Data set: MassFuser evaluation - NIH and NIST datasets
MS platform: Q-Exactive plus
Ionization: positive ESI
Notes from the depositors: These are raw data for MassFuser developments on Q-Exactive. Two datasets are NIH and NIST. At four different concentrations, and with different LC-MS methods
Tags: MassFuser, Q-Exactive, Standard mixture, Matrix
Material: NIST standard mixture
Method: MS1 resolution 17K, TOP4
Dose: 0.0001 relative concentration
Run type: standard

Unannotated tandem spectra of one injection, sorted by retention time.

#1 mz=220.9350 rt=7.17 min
S (33-100%): 90.977. M (8-33%): 174.985,198.001. W (0-8%): 84.960,145.192.

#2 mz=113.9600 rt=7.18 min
S (33-100%): 71.029,72.937. M (8-33%): 55.935,80.035,90.948,91.001,96.081. W (0-8%): 71.930,79.054,90.001,99.006,100.024,113.964.

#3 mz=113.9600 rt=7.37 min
S (33-100%): 71.029,72.937. M (8-33%): 55.935,80.035,90.948,91.001,96.081. W (0-8%): 62.024,69.070,70.066,71.930,90.001,99.006,100.024,108.958,113.964.

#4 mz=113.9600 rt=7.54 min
S (33-100%): 71.029,72.938. M (8-33%): 55.935,80.035,90.948,91.001,96.081. W (0-8%): 62.024,79.054,90.001,99.006,100.006,100.024,108.958,113.963.

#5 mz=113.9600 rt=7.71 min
S (33-100%): 71.029,72.937. M (8-33%): 55.935,80.035,90.001,90.948,91.001,96.081. W (0-8%): 62.024,71.930,79.054,99.006,100.006,100.024,113.964.

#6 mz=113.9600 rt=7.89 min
S (33-100%): 71.029,72.937. M (8-33%): 55.935,80.035,90.001,90.948,91.001,96.081. W (0-8%): 62.024,71.930,72.081,100.006,100.024,108.958,113.964.

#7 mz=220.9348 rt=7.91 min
S (33-100%): 90.977. M (8-33%): 174.986,198.000. W (0-8%): 188.922.

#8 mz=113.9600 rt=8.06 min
S (33-100%): 71.029,72.937. M (8-33%): 55.935,80.035,90.001,90.948,91.001,96.081. W (0-8%): 71.930,79.055,99.006,100.006,108.959,113.964.

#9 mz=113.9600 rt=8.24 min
S (33-100%): 71.029,72.937. M (8-33%): 55.935,80.035,90.001,90.948,91.001,96.081. W (0-8%): 62.024,71.930,79.054,99.006,100.006,113.964.

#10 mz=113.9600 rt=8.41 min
S (33-100%): 71.029,72.937. M (8-33%): 55.935,62.024,80.035,90.001,90.948,91.001,96.081. W (0-8%): 70.065,71.930,72.081,92.000,99.006,100.006,100.024,113.964.

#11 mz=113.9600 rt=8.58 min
S (33-100%): 71.029. M (8-33%): 55.935,72.937,80.035,90.001,90.948,91.001,96.081. W (0-8%): 62.024,69.070,70.066,71.930,72.081,99.006,100.006,100.024,113.964.

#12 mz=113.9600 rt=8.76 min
S (33-100%): 71.029. M (8-33%): 55.935,72.937,80.035,90.001,90.948,91.001,96.081,99.006. W (0-8%): 62.024,70.065,71.930,79.055,100.006,100.024,113.964.

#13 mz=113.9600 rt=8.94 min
S (33-100%): 71.029. M (8-33%): 55.935,72.937,80.035,90.001,90.948,91.001,96.081,99.006. W (0-8%): 69.070,71.930,79.054,100.006,113.964.

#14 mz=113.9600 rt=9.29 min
S (33-100%): 71.029. M (8-33%): 72.937,80.035,90.001,90.948,91.001,96.081. W (0-8%): 55.935,62.024,69.070,71.930,99.006,100.006,113.964.

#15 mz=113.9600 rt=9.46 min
S (33-100%): 71.029. M (8-33%): 72.937,80.035,90.001,90.948,91.001,96.081. W (0-8%): 55.935,62.024,71.930,79.054,91.999,99.006,100.006,100.024,113.964.

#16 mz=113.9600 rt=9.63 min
S (33-100%): 71.029. M (8-33%): 55.935,72.937,80.035,90.001,90.948,91.001,96.081,99.006. W (0-8%): 62.024,71.930,100.006,100.024,113.964.

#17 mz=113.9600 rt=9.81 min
S (33-100%): 71.029. M (8-33%): 72.937,80.035,90.001,90.948,91.001. W (0-8%): 55.935,62.024,70.065,71.930,96.081,99.006,100.006,100.024,113.964.

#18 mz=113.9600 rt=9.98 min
S (33-100%): 71.029. M (8-33%): 72.937,80.035,90.001,90.948,91.001,96.081,99.006. W (0-8%): 55.935,62.024,71.930,100.006.

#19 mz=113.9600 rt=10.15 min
S (33-100%): 71.029. M (8-33%): 55.935,72.937,80.035,90.001,90.948,91.001. W (0-8%): 62.024,71.930,96.081,99.006,100.006,100.024.

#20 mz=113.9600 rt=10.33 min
S (33-100%): 71.029. M (8-33%): 72.937,80.035,90.001,90.948,91.001,99.006. W (0-8%): 55.935,62.024,71.930,72.081,96.081,100.006,100.024,108.958,113.964.

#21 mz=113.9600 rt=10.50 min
S (33-100%): 71.029. M (8-33%): 72.937,80.035,90.001,90.948,91.001,99.006. W (0-8%): 55.935,62.024,71.930,79.054,96.081,100.006,100.024,113.964.

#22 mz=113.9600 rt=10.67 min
S (33-100%): 71.029. M (8-33%): 55.935,72.937,80.035,90.001,90.948,91.001,99.006. W (0-8%): 62.024,71.930,79.054,96.081,100.006,100.024.

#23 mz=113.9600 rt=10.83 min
S (33-100%): 71.029. M (8-33%): 72.937,80.035,90.001,90.948,91.001,99.006. W (0-8%): 55.935,62.024,71.930,79.054,92.000,96.081,100.006,100.024.

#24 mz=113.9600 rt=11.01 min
S (33-100%): 71.029. M (8-33%): 72.937,80.035,90.001,90.948,91.001. W (0-8%): 55.935,62.024,71.930,96.081,99.006,100.006,100.024.

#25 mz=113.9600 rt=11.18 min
S (33-100%): 71.029. M (8-33%): 72.937,80.035,90.001,90.948,91.001,99.006. W (0-8%): 55.935,62.024,71.930,72.081,92.000,96.081,100.006,100.024.

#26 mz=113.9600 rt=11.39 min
S (33-100%): 71.029. M (8-33%): 72.938,80.035,90.001,91.001,99.006. W (0-8%): 55.935,62.024,71.930,90.948,92.000,96.081,100.006,100.024,113.964.

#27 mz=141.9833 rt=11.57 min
S (33-100%): 79.018,88.023. M (8-33%): 70.013,118.967. W (0-8%): 56.965,113.964.

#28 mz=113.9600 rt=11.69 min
S (33-100%): 71.029. M (8-33%): 72.937,80.035,90.001,91.001,99.006. W (0-8%): 55.935,62.024,71.930,90.948,92.000,96.081,100.006,100.024.

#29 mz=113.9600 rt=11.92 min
S (33-100%): 71.029. M (8-33%): 55.935,72.937,80.035,90.001,90.948,91.001,99.006. W (0-8%): 62.024,71.930,96.081,100.006,100.024,113.964.

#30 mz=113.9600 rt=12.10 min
S (33-100%): 71.029. M (8-33%): 72.937,80.035,90.001,90.948,91.001,99.006. W (0-8%): 55.935,62.024,71.930,100.006,100.024.

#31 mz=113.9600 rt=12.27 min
S (33-100%): 71.029. M (8-33%): 71.930,72.937,80.035,90.001,90.948,91.001,99.006,100.006. W (0-8%): 55.935,62.024,96.081,100.025.

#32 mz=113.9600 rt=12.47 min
S (33-100%): 71.029. M (8-33%): 72.937,80.035,90.001,90.948,91.001,99.006. W (0-8%): 55.935,62.024,71.930,81.996,92.000,96.081,100.006,100.024.

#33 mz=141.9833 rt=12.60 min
S (33-100%): 79.018,88.023. M (8-33%): 70.013,113.964,118.968. W (0-8%): 56.965,72.937,131.974.

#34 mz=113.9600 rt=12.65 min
S (33-100%): 71.029. M (8-33%): 72.937,80.035,90.001,90.948,91.001,99.006,100.006. W (0-8%): 55.935,62.024,71.930,100.024.

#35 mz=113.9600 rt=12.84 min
S (33-100%): 71.029. M (8-33%): 72.937,80.035,90.001,90.948,91.001,99.006. W (0-8%): 55.935,62.024,71.930,79.055,96.081,100.006,100.025,113.964.

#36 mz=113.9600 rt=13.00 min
S (33-100%): 71.029. M (8-33%): 72.937,80.035,90.001,90.948,91.001,99.006,100.006. W (0-8%): 55.935,62.024,71.930,96.081,100.025.

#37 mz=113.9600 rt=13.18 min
S (33-100%): 71.029. M (8-33%): 72.938,80.035,90.001,90.948,91.001,99.006. W (0-8%): 55.935,62.024,71.930,81.996,100.006,100.024.

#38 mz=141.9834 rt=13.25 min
S (33-100%): 79.018,88.023. M (8-33%): 70.013,118.968. W (0-8%): 56.965,72.937,113.964,131.974.

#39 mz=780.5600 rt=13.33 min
S (33-100%): 86.097,146.982. M (8-33%): 184.073,597.483. W (0-8%): 50.988,52.967,99.133,105.975,167.086.

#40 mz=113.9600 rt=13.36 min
S (33-100%): 71.029. M (8-33%): 72.937,80.035,90.001,90.948,91.001,99.006,100.006. W (0-8%): 55.935,62.024,71.930,96.081,100.025,113.964.

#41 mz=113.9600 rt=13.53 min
S (33-100%): 71.029. M (8-33%): 72.937,80.035,90.001,90.948,91.001,99.006. W (0-8%): 55.935,62.024,71.930,100.006,100.024,113.964.

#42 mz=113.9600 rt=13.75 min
S (33-100%): 71.029. M (8-33%): 72.937,80.035,90.001,90.948,91.001,99.006,100.006. W (0-8%): 55.935,62.024,71.930,92.000,100.024.

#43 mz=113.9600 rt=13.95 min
S (33-100%): 71.029. M (8-33%): 72.937,80.035,90.001,90.948,91.001,99.006. W (0-8%): 55.935,71.930,100.006,100.024,113.964.

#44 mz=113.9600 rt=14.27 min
S (33-100%): 71.029. M (8-33%): 72.937,80.035,90.001,91.001,99.006,100.006. W (0-8%): 55.935,71.930,90.948,100.024.

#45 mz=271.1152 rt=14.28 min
S (33-100%): 271.116. M (8-33%): 248.900. W (0-8%): 77.997,81.070,84.960,95.086,150.113.

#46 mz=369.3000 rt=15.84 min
S (33-100%): 369.299. M (8-33%): 124.087. W (0-8%): 79.038,184.073,198.175,236.286,262.253,274.779.

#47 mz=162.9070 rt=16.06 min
S (33-100%): 84.960,105.034,139.982. M (8-33%): 72.938,80.945,109.933,113.964,116.966,121.016,122.885,123.078,131.975,139.027.

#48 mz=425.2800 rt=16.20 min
S (33-100%): 425.282. M (8-33%): 90.977. W (0-8%): 55.001,86.097,158.965,220.936,345.213.

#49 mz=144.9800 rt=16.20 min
S (33-100%): 121.966. M (8-33%): 62.930,103.956. W (0-8%): 59.061,84.960,85.040,116.972,118.967,144.982.

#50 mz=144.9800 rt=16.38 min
S (33-100%): 121.966. M (8-33%): 62.929,103.956. W (0-8%): 84.960,85.040,116.972,144.982.

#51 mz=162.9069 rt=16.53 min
S (33-100%): 84.960,105.034,139.027,139.982. M (8-33%): 64.059,113.964,117.980.

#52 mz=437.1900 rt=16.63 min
S (33-100%): 437.194. M (8-33%): 141.959,159.970. W (0-8%): 89.060,90.948,106.060,113.964,310.158.

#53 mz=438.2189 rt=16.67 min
S (33-100%): 90.948,113.964,141.959,159.969,310.158. M (8-33%): 55.935,71.930,72.937,113.977,129.971,131.974,131.986,151.977,185.998,188.014,201.993,266.170,342.149. W (0-8%): 73.945,107.950,224.123,415.204.

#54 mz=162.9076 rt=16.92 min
S (33-100%): 84.960,105.034,139.027,139.983. M (8-33%): 107.087,113.964,119.848.

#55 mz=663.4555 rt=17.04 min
S (33-100%): 383.141,439.205,495.264,551.329. M (8-33%): 57.071,327.079,639.607. W (0-8%): 51.022,165.052,508.340.

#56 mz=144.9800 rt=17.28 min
S (33-100%): 121.966. M (8-33%): 62.930,103.956. W (0-8%): 85.040,116.972,144.982.

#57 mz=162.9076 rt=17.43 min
S (33-100%): 105.034,121.017,139.027. M (8-33%): 139.982.

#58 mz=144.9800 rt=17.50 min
S (33-100%): 121.966. M (8-33%): 62.929,103.956. W (0-8%): 85.040,144.982.

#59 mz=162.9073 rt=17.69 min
S (33-100%): 105.034,121.017,139.026. M (8-33%): 84.960,112.967,113.964,116.931,121.846,123.081,139.982,150.022,157.844.

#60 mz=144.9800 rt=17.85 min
S (33-100%): 121.966. M (8-33%): 62.930,103.956. W (0-8%): 85.040,116.972,144.982.

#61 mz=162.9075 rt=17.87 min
S (33-100%): 105.034,113.964,121.016,139.028. M (8-33%): 85.050.

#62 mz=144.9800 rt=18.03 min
S (33-100%): 121.966. M (8-33%): 62.930,103.956. W (0-8%): 85.040,144.982.

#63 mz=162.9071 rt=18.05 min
S (33-100%): 105.034,121.016,139.027. M (8-33%): 90.977,113.964,122.071,139.983,145.065,156.937.
